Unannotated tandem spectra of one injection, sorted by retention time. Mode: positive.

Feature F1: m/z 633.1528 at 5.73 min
mass	Intensity [%]
103.082	10
117.088	8
137.105	8
165.079	9
167.055	11
176.136	10
223.060	9
337.107	33
356.066	14
373.097	15
469.340	8
473.712	8
611.001	10
633.149	100

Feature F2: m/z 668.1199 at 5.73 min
mass	Intensity [%]
81.026	15
101.091	12
247.832	16
295.226	11
311.293	19
320.973	11
337.089	18
340.933	12
358.710	11
401.309	11
641.882	13
643.590	24
666.198	21
668.120	100

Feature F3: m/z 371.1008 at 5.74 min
mass	Intensity [%]
91.052	29
207.052	13
225.031	9
266.999	11
268.982	12
285.012	27
286.018	25
299.061	12
355.069	100
356.072	34
357.066	31
369.280	10
369.358	12
371.099	38

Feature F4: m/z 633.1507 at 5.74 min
mass	Intensity [%]
223.063	3
225.042	4
225.061	4
285.022	2
356.083	4
357.066	6
358.072	3
359.073	3
371.097	3
372.100	4
373.097	5
374.099	3
447.118	2
633.149	100

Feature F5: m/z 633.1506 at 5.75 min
mass	Intensity [%]
223.059	12
225.061	8
283.255	5
337.106	5
338.131	5
356.074	4
357.061	5
371.097	9
372.068	4
372.102	9
373.100	16
374.102	5
447.109	6
633.153	100

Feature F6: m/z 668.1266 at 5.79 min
mass	Intensity [%]
117.085	32
137.103	21
175.088	21
175.128	21
331.289	23
337.099	19
338.112	20
367.278	20
370.814	20
391.310	20
408.293	25
643.578	48
644.588	32
668.126	100

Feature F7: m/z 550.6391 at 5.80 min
mass	Intensity [%]
157.006	52
214.135	52
220.193	68
235.202	59
241.144	80
251.199	59
286.031	52
298.354	50
305.144	55
311.278	68
337.103	73
338.111	77
385.161	59
548.060	100

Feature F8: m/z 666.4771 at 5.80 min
mass	Intensity [%]
215.147	54
263.134	57
271.168	57
300.156	82
328.180	100
337.105	73
337.244	61
351.119	73
391.277	57
430.092	77
444.752	54
583.790	59
603.449	61
643.577	88

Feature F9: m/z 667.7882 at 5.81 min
mass	Intensity [%]
115.072	11
133.079	9
149.133	10
157.122	15
337.107	16
351.179	10
391.304	9
447.301	11
495.313	9
606.005	9
621.764	9
643.575	12
664.950	12
667.782	100

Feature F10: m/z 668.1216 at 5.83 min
mass	Intensity [%]
101.093	23
117.081	16
175.125	18
186.119	12
223.217	11
267.157	12
311.296	22
337.104	21
337.163	11
375.828	17
643.587	17
645.583	11
661.929	14
668.123	100

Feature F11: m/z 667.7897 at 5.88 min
mass	Intensity [%]
101.090	9
117.084	14
157.127	9
175.132	9
233.170	10
248.162	11
291.159	8
355.064	8
409.269	8
467.313	7
643.594	7
644.604	9
666.126	8
667.787	100

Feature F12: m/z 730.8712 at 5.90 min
mass	Intensity [%]
108.082	17
115.067	10
137.107	24
166.125	23
175.132	13
233.173	21
273.187	13
291.214	11
337.104	100
338.110	16
339.111	15
365.140	21
473.980	11
622.419	11

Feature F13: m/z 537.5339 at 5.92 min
mass	Intensity [%]
163.065	9
203.943	9
254.237	8
281.291	19
282.282	100
299.304	49
299.345	11
300.310	12
338.108	10
444.809	8
489.776	17
489.817	19
491.811	10
537.540	67

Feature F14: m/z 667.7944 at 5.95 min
mass	Intensity [%]
115.076	11
117.087	18
157.121	7
204.150	9
213.117	13
224.169	7
233.177	12
244.166	7
273.195	7
397.223	7
551.322	9
574.735	8
619.439	8
667.796	100

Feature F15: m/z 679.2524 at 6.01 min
mass	Intensity [%]
177.121	3
337.104	51
338.109	11
365.136	100
366.139	24
367.142	5

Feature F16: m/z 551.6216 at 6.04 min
mass	Intensity [%]
157.010	76
161.088	74
162.895	71
211.224	74
261.149	57
280.260	100
292.996	69
296.258	64
298.340	69
308.134	52
379.002	57
384.142	57
471.973	55
535.465	52

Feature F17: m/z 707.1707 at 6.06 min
mass	Intensity [%]
226.046	12
301.069	6
337.112	11
355.068	14
356.071	8
357.070	8
365.136	82
366.137	28
371.099	11
373.098	15
429.085	7
431.084	9
447.124	7
707.170	100

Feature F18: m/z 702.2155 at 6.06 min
mass	Intensity [%]
223.059	30
285.008	33
297.082	26
299.061	37
341.011	22
355.069	100
356.071	24
365.135	67
371.102	95
372.108	34
373.095	26
429.093	32
430.092	22
445.106	22

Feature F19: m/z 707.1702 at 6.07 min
mass	Intensity [%]
223.066	6
225.036	5
297.087	6
299.062	8
301.063	7
337.107	8
355.067	5
356.068	7
361.039	7
365.136	77
366.135	28
371.099	7
373.102	10
707.169	100

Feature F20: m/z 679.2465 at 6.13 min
mass	Intensity [%]
267.177	4
337.105	65
338.109	14
365.137	100
366.137	26

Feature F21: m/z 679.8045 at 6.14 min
mass	Intensity [%]
337.106	48
338.106	17
365.136	100
366.139	29
367.138	5

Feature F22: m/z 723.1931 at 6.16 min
mass	Intensity [%]
87.038	23
108.082	37
115.074	21
117.088	82
137.105	48
157.118	27
175.130	100
195.146	16
224.170	15
233.175	28
262.200	12
291.218	39
349.262	26
483.360	13

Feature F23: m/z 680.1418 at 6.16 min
mass	Intensity [%]
337.104	37
338.104	6
365.136	100
366.139	19
367.139	4

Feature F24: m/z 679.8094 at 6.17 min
mass	Intensity [%]
337.103	45
338.107	9
365.136	100
366.138	33

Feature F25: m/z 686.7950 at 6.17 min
mass	Intensity [%]
87.039	33
108.079	47
117.088	39
175.132	25
233.172	26
273.177	25
282.284	25
337.106	91
447.291	28
517.842	25
666.645	34
683.609	32
684.664	30
686.805	100

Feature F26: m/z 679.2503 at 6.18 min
mass	Intensity [%]
337.105	50
338.107	11
365.137	100
366.141	22

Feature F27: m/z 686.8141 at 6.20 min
mass	Intensity [%]
87.040	44
108.081	59
117.086	75
166.131	53
227.214	45
233.171	99
248.163	43
269.133	42
283.286	42
291.225	62
327.687	42
337.114	90
666.634	100
684.651	98

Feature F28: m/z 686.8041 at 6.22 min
mass	Intensity [%]
117.085	17
166.127	20
175.131	11
232.108	9
262.195	11
282.269	11
291.164	9
300.293	9
302.198	9
337.107	20
426.957	8
679.786	9
684.495	8
686.803	100

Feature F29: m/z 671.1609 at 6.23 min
mass	Intensity [%]
101.091	21
108.081	51
115.073	22
117.087	100
137.105	49
166.125	44
175.133	21
195.146	29
215.142	37
244.164	21
273.190	28
291.216	25
337.103	21
505.336	29

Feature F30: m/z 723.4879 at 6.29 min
mass	Intensity [%]
87.039	7
117.084	18
175.130	34
439.200	9
495.263	19
551.331	44
552.330	17
607.387	26
608.404	16
663.453	100
664.459	44
665.459	10
685.445	21
686.444	16

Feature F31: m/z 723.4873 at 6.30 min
mass	Intensity [%]
108.079	9
157.122	11
175.132	10
233.175	14
495.271	32
551.328	39
552.325	10
607.391	60
608.398	15
663.457	100
664.454	56
665.461	16
685.438	23
686.436	13

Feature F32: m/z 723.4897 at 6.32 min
mass	Intensity [%]
117.086	7
439.201	9
495.267	29
496.270	7
551.326	35
552.332	13
607.390	44
608.395	18
609.393	7
663.453	100
664.459	40
665.463	7
685.436	18
686.434	10

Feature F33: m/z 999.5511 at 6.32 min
mass	Intensity [%]
101.090	5
117.090	4
137.103	4
159.132	4
166.126	3
173.115	3
175.131	6
233.170	8
262.196	6
291.222	5
337.104	100
338.107	22
685.435	12
686.441	10

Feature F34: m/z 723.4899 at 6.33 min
mass	Intensity [%]
383.141	4
439.205	10
440.206	5
495.267	24
496.271	6
551.329	26
552.331	12
607.393	38
608.395	17
663.454	100
664.457	44
665.459	7
685.436	23
686.432	8

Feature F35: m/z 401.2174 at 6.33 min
mass	Intensity [%]
89.050	13
157.076	12
163.073	13
349.990	11
352.680	100
353.179	25
353.679	29
354.177	16
354.681	14
356.439	12
367.998	27
373.183	17
378.005	21
399.306	42

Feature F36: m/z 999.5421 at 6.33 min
mass	Intensity [%]
101.089	3
115.071	7
117.087	4
157.118	3
175.132	3
233.175	3
291.215	4
337.104	100
338.107	26
349.262	5
685.438	19
686.444	16

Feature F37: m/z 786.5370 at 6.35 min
mass	Intensity [%]
123.087	25
124.084	80
125.066	29
233.172	22
337.101	11
439.201	13
551.335	23
607.382	43
663.452	100
664.447	27
783.536	40
783.875	67
784.206	34
784.535	17

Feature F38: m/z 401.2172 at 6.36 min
mass	Intensity [%]
163.073	28
278.079	11
324.653	8
352.679	100
353.178	51
353.678	44
354.181	9
354.676	14
357.997	6
360.188	9
368.991	10
389.709	8
390.208	8
399.314	40

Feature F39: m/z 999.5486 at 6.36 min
mass	Intensity [%]
117.087	7
175.131	4
291.222	4
337.105	100
338.109	16
685.432	10
686.426	4

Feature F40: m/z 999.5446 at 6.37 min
mass	Intensity [%]
101.090	3
115.068	4
117.085	4
175.131	7
262.195	4
337.104	100
338.105	20
685.433	18

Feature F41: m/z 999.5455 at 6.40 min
mass	Intensity [%]
115.071	3
117.084	10
175.134	7
233.168	5
291.216	5
337.104	100
338.108	21
339.113	3
685.438	17
686.440	5
687.447	4

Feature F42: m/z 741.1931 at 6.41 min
mass	Intensity [%]
149.040	13
281.051	15
299.060	100
300.062	29
301.063	12
355.073	13
359.028	35
415.038	20
416.034	13
429.086	42
430.091	15
431.087	16
503.109	55
504.113	27

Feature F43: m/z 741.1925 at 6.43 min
mass	Intensity [%]
117.086	17
149.042	21
239.092	29
281.051	20
299.061	100
300.063	31
355.076	29
359.028	23
415.034	28
429.091	44
430.088	29
503.105	60
504.110	38
505.107	18

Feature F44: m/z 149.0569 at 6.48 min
mass	Intensity [%]
105.028	12
121.024	4
133.075	8
133.096	6
149.058	100

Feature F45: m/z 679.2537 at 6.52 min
mass	Intensity [%]
337.103	46
338.108	13
365.137	100
366.139	23
367.140	4

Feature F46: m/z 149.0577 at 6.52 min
mass	Intensity [%]
148.085	24
148.958	5
149.056	100
149.084	22
149.121	8

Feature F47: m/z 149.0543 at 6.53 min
mass	Intensity [%]
105.027	10
118.975	7
149.057	100

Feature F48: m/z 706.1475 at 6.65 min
mass	Intensity [%]
117.088	10
157.101	4
157.118	4
175.133	6
185.118	3
283.264	4
291.155	3
320.240	3
357.203	4
365.137	100
366.138	16
367.134	3
394.008	3
706.146	21

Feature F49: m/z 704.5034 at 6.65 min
mass	Intensity [%]
108.081	4
135.033	4
175.129	9
200.126	4
203.093	4
231.107	4
247.201	4
261.131	8
289.139	5
365.137	100
366.137	14
443.748	4
563.510	4
612.909	5

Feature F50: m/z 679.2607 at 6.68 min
mass	Intensity [%]
108.081	4
117.085	4
337.104	38
338.108	11
365.136	100
366.140	27
367.144	5

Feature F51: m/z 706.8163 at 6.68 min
mass	Intensity [%]
108.081	11
137.110	4
175.130	4
204.148	3
233.178	3
245.168	4
282.221	4
286.859	3
351.226	3
365.137	100
366.144	11
704.822	8
704.868	4
706.812	15

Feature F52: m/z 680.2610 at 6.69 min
mass	Intensity [%]
108.080	5
117.087	6
137.103	4
175.130	9
233.175	4
337.105	57
338.109	9
365.136	100
366.140	22
367.141	5

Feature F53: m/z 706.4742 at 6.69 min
mass	Intensity [%]
115.072	6
137.105	6
166.126	6
186.126	4
225.145	3
233.178	4
267.163	4
283.262	5
365.136	100
366.137	18
377.043	4
395.357	4
432.516	3
706.470	12

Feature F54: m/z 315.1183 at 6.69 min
mass	Intensity [%]
105.028	11
105.096	5
116.967	5
149.057	100
150.060	17
151.058	4
159.133	6
160.946	4
233.052	5
238.220	5
251.869	4
274.980	4
313.233	4
315.120	5

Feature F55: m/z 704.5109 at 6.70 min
mass	Intensity [%]
87.037	5
99.078	5
101.091	6
108.079	12
117.087	30
175.133	13
193.771	5
233.171	18
283.263	10
310.189	5
365.135	100
366.135	28
367.141	11
380.767	5

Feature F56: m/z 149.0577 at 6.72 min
mass	Intensity [%]
115.959	8
116.968	6
122.056	11
149.056	100

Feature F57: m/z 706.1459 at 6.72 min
mass	Intensity [%]
99.075	9
115.076	5
117.086	14
133.088	4
137.101	4
177.115	6
215.140	10
334.245	4
365.139	100
366.142	29
377.765	4
679.459	7
680.476	5
706.144	32

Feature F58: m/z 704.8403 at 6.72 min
mass	Intensity [%]
115.074	5
214.782	6
233.171	12
251.051	5
283.260	7
313.700	5
327.174	4
329.176	4
365.137	100
366.138	19
367.140	7
379.730	4
380.250	11
704.843	4

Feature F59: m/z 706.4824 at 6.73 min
mass	Intensity [%]
87.037	5
117.087	12
166.125	6
175.133	10
215.143	6
233.175	3
328.191	3
365.134	100
366.141	15
386.134	3
483.367	3
496.349	4
706.478	35

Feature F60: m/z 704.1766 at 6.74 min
mass	Intensity [%]
99.076	6
101.091	6
115.068	7
117.087	23
175.133	8
215.167	5
233.176	18
283.262	11
284.270	8
358.196	5
364.248	7
365.137	100
366.139	16
621.408	8

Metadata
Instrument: maXis
Study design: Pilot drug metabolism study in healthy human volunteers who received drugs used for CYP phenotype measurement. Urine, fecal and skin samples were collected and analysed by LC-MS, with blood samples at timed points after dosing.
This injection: run type: blank
Title: DrugMetabolism
